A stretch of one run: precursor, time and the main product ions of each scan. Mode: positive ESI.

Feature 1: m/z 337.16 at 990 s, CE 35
peak_list = [(234.14,883),(235.30,129),(252.03,999),(253.09,104),(260.20,28),(319.13,675),(320.26,130)]

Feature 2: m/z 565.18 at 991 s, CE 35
peak_list = [(306.96,26),(433.08,999)]

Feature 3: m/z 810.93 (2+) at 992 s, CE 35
peak_list = [(666.06,225),(679.84,400),(680.58,442),(722.37,129),(723.06,88),(736.67,999),(737.56,223),(788.16,196),(793.25,91),(1065.53,83),(1164.54,229),(1165.60,111),(1221.67,101),(1222.63,77)]

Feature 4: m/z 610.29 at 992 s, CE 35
peak_list = [(195.19,144),(236.15,93),(365.26,114),(366.35,43),(368.28,109),(397.22,999),(398.33,241),(436.09,129),(437.36,34),(448.22,908),(449.26,207),(450.20,50),(577.32,206),(578.28,78)]

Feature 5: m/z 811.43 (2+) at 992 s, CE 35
peak_list = [(666.00,254),(680.12,960),(681.09,161),(722.39,130),(723.09,194),(736.35,999),(736.97,691),(737.63,208),(788.19,295),(793.49,115),(1065.49,106),(1164.62,259),(1165.53,131),(1221.70,117)]

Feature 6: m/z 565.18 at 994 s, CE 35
peak_list = [(307.08,26),(433.11,999)]

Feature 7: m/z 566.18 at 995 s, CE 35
peak_list = [(307.02,20),(433.12,999),(434.17,123)]

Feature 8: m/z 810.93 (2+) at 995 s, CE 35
peak_list = [(666.06,154),(680.15,625),(681.07,133),(722.68,132),(736.66,999),(737.59,183),(787.92,122),(788.66,82),(793.55,118),(1065.49,101),(1164.61,169),(1165.66,124),(1221.60,89),(1222.59,56)]

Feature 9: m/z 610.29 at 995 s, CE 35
peak_list = [(195.14,180),(236.17,90),(365.18,127),(366.26,60),(368.27,125),(397.21,984),(398.31,259),(434.29,50),(436.15,157),(448.23,999),(449.28,294),(577.32,220),(578.38,100),(592.25,48)]

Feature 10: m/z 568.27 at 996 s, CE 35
peak_list = [(191.21,79),(209.19,134),(227.14,999),(228.12,58),(388.79,94),(433.16,91),(434.17,124),(435.08,393),(436.26,51)]

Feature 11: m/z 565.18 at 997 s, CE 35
peak_list = [(433.09,999)]

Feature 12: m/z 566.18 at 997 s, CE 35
peak_list = [(307.07,21),(433.13,999),(434.15,144)]

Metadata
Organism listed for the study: Glycine max
Acquired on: LTQ-FT (Thermo Fisher Scientific)
This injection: organism: Glycine max; tissue: green seed; cultivar: Kamogawashichiri
Data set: Comparison of seed metabolites among soybean varieties
Accession: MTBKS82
